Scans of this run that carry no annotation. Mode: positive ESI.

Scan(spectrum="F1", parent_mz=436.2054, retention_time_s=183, data={69.0379: 4, 84.0140: 4, 111.0897: 6, 115.9896: 23, 120.0544: 4, 130.0264: 4, 130.0356: 4, 143.9878: 23, 159.0692: 9, 161.9998: 100, 163.0026: 7, 163.9973: 4, 170.0390: 4, 184.1133: 4, 187.0949: 39, 188.0984: 6, 290.1301: 13, 361.1699: 7})

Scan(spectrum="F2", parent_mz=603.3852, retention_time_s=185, data={389.2361: 3, 389.2715: 3, 439.3013: 4, 483.2926: 12, 484.2952: 4, 500.3199: 32, 501.3233: 10, 516.3138: 6, 517.3171: 2, 559.3951: 100, 560.3979: 37, 561.4014: 7, 603.3854: 21})

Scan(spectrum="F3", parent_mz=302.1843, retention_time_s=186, data={94.9949: 36, 95.0312: 36, 113.0075: 21, 124.0861: 14, 154.1109: 17, 180.0925: 29, 198.1042: 7, 201.0834: 7, 219.1328: 8, 219.1684: 100, 220.1714: 17, 235.1329: 7, 249.1719: 11, 262.1770: 25, 270.1749: 13, 275.1667: 13, 278.2458: 91, 279.2491: 17})

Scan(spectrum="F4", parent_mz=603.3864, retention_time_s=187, data={95.0311: 2, 389.2373: 3, 389.2705: 4, 434.3328: 2, 439.3022: 5, 483.2936: 13, 484.2980: 4, 500.3201: 33, 501.3236: 11, 502.3252: 2, 516.3155: 6, 559.3954: 100, 560.3981: 36, 561.4011: 6, 603.3858: 18})

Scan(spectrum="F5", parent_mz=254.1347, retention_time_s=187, data={79.0235: 5, 81.0397: 5, 83.0550: 8, 94.9952: 100, 95.0299: 5, 97.0725: 9, 105.0424: 6, 107.0569: 5, 112.0231: 6, 113.0079: 54, 118.0417: 4, 146.0371: 4, 153.1156: 9, 170.1328: 5, 183.0920: 6, 193.1496: 7, 237.1068: 25, 238.1098: 4})

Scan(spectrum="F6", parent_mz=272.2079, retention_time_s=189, data={67.0215: 2, 69.0369: 2, 85.0344: 2, 95.0198: 5, 101.0676: 3, 109.0736: 5, 113.0327: 16, 114.0353: 1, 125.0344: 2, 141.1027: 2, 156.0586: 1, 170.0594: 2, 172.1123: 43, 173.1153: 3, 200.1820: 5, 240.1792: 4, 254.1615: 3, 272.2081: 100})

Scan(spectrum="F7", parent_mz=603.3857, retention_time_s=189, data={95.0315: 2, 345.2442: 2, 371.2248: 3, 389.2375: 5, 439.3015: 5, 483.2942: 6, 500.3200: 38, 501.3230: 12, 516.3151: 7, 517.3178: 2, 559.3951: 100, 560.3981: 38, 561.4011: 7, 603.3854: 18})

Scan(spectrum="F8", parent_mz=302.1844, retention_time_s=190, data={94.9951: 62, 95.0313: 89, 99.0516: 12, 113.0074: 35, 154.1112: 62, 180.0928: 44, 219.1325: 12, 219.1682: 100, 220.1713: 16, 245.1857: 20, 249.1720: 18, 262.1768: 46, 270.1753: 20, 272.1978: 19, 273.1831: 15, 275.1672: 19, 278.2455: 88, 279.2492: 19})

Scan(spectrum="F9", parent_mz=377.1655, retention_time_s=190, data={75.9903: 2, 84.0139: 8, 88.9758: 2, 104.9731: 3, 109.0738: 5, 122.0010: 22, 127.0863: 16, 130.0248: 6, 142.0081: 6, 159.0615: 100, 160.0645: 8, 161.0580: 4, 188.0178: 7, 202.1071: 2, 234.0261: 3, 248.1160: 4})

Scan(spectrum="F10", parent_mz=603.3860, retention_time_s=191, data={95.0315: 2, 371.2615: 3, 389.2720: 5, 439.3020: 7, 440.3051: 2, 482.3085: 2, 483.2937: 11, 484.2961: 4, 500.3202: 33, 501.3228: 10, 516.3156: 7, 517.3193: 3, 559.3955: 100, 560.3978: 36, 561.4014: 7, 603.3860: 22})

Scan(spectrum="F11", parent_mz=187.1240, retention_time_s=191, data={70.0339: 5, 81.0397: 6, 83.0542: 8, 84.0524: 7, 84.9290: 8, 93.0399: 7, 95.0585: 6, 100.0837: 100, 101.0869: 10, 105.0425: 8, 106.0382: 5, 126.0662: 13, 142.0523: 5, 142.1361: 15, 143.0949: 10, 169.1117: 21, 170.0376: 5, 187.1255: 23})

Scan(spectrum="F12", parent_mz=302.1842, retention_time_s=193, data={94.9949: 100, 95.0314: 38, 113.0075: 40, 130.0248: 30, 154.1110: 56, 180.0926: 28, 198.1042: 15, 200.0729: 59, 219.1282: 10, 226.1264: 31, 235.1277: 11, 252.1440: 13, 262.1757: 12, 263.1703: 15, 268.1472: 10, 269.1667: 14, 277.1541: 13, 284.1722: 32})

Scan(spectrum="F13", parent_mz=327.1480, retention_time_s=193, data={103.0255: 8, 105.0424: 8, 121.0385: 4, 122.0101: 5, 131.0238: 17, 133.0397: 17, 135.0558: 10, 137.0353: 100, 138.0399: 9, 145.0415: 12, 151.0523: 16, 157.0423: 4, 163.0530: 37, 164.0556: 3, 175.0549: 6, 263.0932: 4, 295.1224: 4, 325.1939: 9})

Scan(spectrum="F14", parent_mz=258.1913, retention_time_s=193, data={69.0372: 9, 81.0396: 3, 86.0665: 9, 88.0093: 21, 95.0301: 5, 95.0562: 3, 98.0679: 100, 99.0713: 7, 116.0804: 81, 117.0860: 5, 131.0608: 4, 135.0925: 3, 144.0784: 56, 145.0787: 5, 171.1287: 6, 183.0835: 3, 198.1024: 4, 212.1823: 11})

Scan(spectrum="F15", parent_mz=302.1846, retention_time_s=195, data={94.9950: 24, 95.0311: 26, 105.0418: 8, 113.0079: 12, 130.0397: 7, 136.0513: 33, 154.1110: 24, 158.0374: 14, 166.0284: 12, 180.0924: 18, 189.0577: 8, 245.1872: 10, 257.1504: 10, 262.1766: 13, 272.1964: 7, 273.1820: 10, 284.1725: 7, 300.1109: 100})

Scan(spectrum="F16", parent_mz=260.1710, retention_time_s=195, data={88.0093: 100, 89.0099: 5, 90.0258: 7, 93.0394: 4, 94.9946: 7, 95.0306: 9, 98.0681: 18, 116.0802: 16, 120.0543: 6, 121.0151: 8, 137.0218: 12, 139.0259: 11, 144.0777: 16, 145.0795: 5, 183.0803: 5, 191.0760: 5, 198.1040: 12, 212.1835: 12})

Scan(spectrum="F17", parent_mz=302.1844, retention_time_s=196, data={94.9950: 91, 95.0315: 100, 99.0516: 28, 113.0075: 48, 136.0513: 35, 139.0256: 18, 154.1112: 55, 180.0927: 47, 189.0570: 25, 198.1050: 23, 207.0696: 19, 245.1857: 39, 262.1758: 30, 272.1983: 19, 273.1826: 39, 275.1667: 18, 285.1667: 20, 300.1106: 89})

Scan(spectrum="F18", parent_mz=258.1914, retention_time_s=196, data={88.0094: 100, 89.0131: 5, 94.9940: 3, 95.0308: 3, 98.0679: 13, 116.0808: 9, 144.0777: 10, 212.1830: 7})

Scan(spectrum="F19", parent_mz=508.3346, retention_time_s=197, data={83.0547: 3, 95.0312: 14, 111.0537: 5, 113.0441: 28, 139.0877: 3, 154.1112: 5, 157.0637: 6, 175.0764: 3, 198.1047: 4, 249.1806: 4, 251.1240: 18, 252.1272: 3, 405.2679: 98, 406.2708: 26, 407.2781: 6, 464.3434: 100, 465.3463: 32, 466.3516: 8})

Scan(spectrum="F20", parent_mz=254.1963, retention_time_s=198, data={79.0230: 10, 81.0387: 11, 91.0240: 8, 93.0406: 8, 94.9947: 10, 95.0312: 42, 95.0570: 8, 97.0361: 6, 105.0426: 6, 107.0216: 22, 121.0133: 13, 125.0342: 63, 126.0369: 5, 139.0253: 18, 154.1110: 19, 186.0817: 9, 198.1052: 20, 254.1961: 100})

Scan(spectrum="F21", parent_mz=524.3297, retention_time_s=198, data={95.0311: 10, 113.0439: 9, 403.2520: 3, 421.2632: 100, 422.2668: 29, 423.2776: 17, 424.2818: 3, 437.2583: 3, 441.2308: 2, 465.2564: 2, 480.3387: 59, 481.3425: 19, 482.3531: 13, 483.3565: 2})

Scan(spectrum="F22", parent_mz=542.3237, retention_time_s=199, data={127.0070: 30, 145.0197: 7, 184.0705: 4, 185.0782: 100, 186.0844: 24, 187.0775: 4, 230.0792: 5, 321.1531: 4, 403.2352: 4, 421.2455: 13, 437.2433: 6, 437.2948: 5, 496.3207: 4, 496.3678: 4, 498.3322: 100, 499.3358: 31, 500.3337: 9, 542.3249: 4})

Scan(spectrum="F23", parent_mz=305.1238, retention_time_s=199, data={94.9952: 100, 95.0318: 68, 95.9985: 20, 103.0265: 19, 105.0421: 25, 113.0082: 58, 120.0549: 29, 127.0077: 19, 154.1106: 29, 156.0585: 24, 187.1284: 69, 191.0613: 29, 198.1047: 25, 248.1429: 15, 263.1713: 20, 288.1835: 20, 303.2039: 28, 305.1240: 97})

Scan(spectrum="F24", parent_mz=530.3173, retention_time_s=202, data={387.2206: 28, 424.2818: 25, 427.2506: 50, 428.2556: 15, 443.2470: 90, 444.2493: 23, 445.2613: 11, 455.2599: 13, 472.2867: 21, 480.2580: 31, 481.2422: 61, 482.2438: 11, 483.3589: 27, 498.2682: 100, 499.2599: 36, 516.2798: 67, 517.2825: 11, 530.3173: 35})

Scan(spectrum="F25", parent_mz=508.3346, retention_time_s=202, data={95.0314: 13, 99.0521: 2, 113.0439: 17, 147.0206: 20, 154.1130: 2, 249.1808: 3, 387.2569: 4, 403.2532: 3, 405.2675: 100, 406.2711: 27, 407.2818: 17, 421.2630: 4, 464.3431: 86, 465.3467: 29, 466.3584: 19, 467.3611: 3, 506.2822: 3, 508.3297: 4})

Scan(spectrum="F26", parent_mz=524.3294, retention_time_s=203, data={95.0310: 13, 113.0441: 12, 139.0884: 5, 154.1111: 7, 198.1052: 5, 277.0830: 6, 319.1877: 9, 354.2552: 15, 403.2507: 5, 405.2698: 5, 421.2636: 100, 422.2675: 26, 423.2774: 23, 480.3385: 68, 481.3414: 21, 482.3536: 23, 522.3154: 6, 524.3311: 7})

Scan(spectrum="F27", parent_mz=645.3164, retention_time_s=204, data={241.0588: 13, 259.0707: 23, 260.0742: 2, 277.0826: 45, 278.0864: 5, 295.0944: 4, 443.1896: 100, 444.1929: 23, 445.1943: 4, 461.2007: 3})

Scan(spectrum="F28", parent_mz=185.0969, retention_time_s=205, data={67.0215: 17, 69.0371: 39, 72.0490: 10, 77.0076: 15, 79.0230: 84, 81.0392: 50, 83.0196: 18, 91.0248: 50, 93.0405: 100, 95.0209: 12, 95.0567: 81, 96.0602: 10, 97.0356: 39, 105.0412: 29, 107.0574: 9, 121.0740: 16, 127.0073: 19, 131.0614: 13})

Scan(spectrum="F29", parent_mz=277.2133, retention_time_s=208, data={91.0251: 2, 94.9944: 2, 105.0417: 2, 127.0063: 2, 133.0645: 4, 134.0707: 5, 161.0624: 7, 188.1230: 7, 189.1273: 2, 190.1400: 12, 200.1254: 3, 218.1365: 100, 219.1398: 13, 277.2131: 14})

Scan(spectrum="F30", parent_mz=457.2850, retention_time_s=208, data={83.0548: 8, 84.0141: 8, 111.0530: 9, 130.0248: 31, 139.0876: 35, 147.0540: 8, 148.0368: 21, 157.0639: 14, 168.1171: 10, 196.1139: 100, 197.1174: 14, 214.1256: 28, 242.1231: 71, 243.1268: 9, 258.1546: 8, 260.1342: 40, 286.1521: 14, 293.1977: 24})

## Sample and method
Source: Clitocybe fragrans
Instrument: impact HD
Study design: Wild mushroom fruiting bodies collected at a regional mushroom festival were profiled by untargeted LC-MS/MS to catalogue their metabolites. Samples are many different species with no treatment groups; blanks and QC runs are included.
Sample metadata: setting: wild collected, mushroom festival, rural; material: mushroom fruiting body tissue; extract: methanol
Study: Mount Pisgah Mushrooms 2019 Samples
Tags: Mushrooms, Mount Pisgah
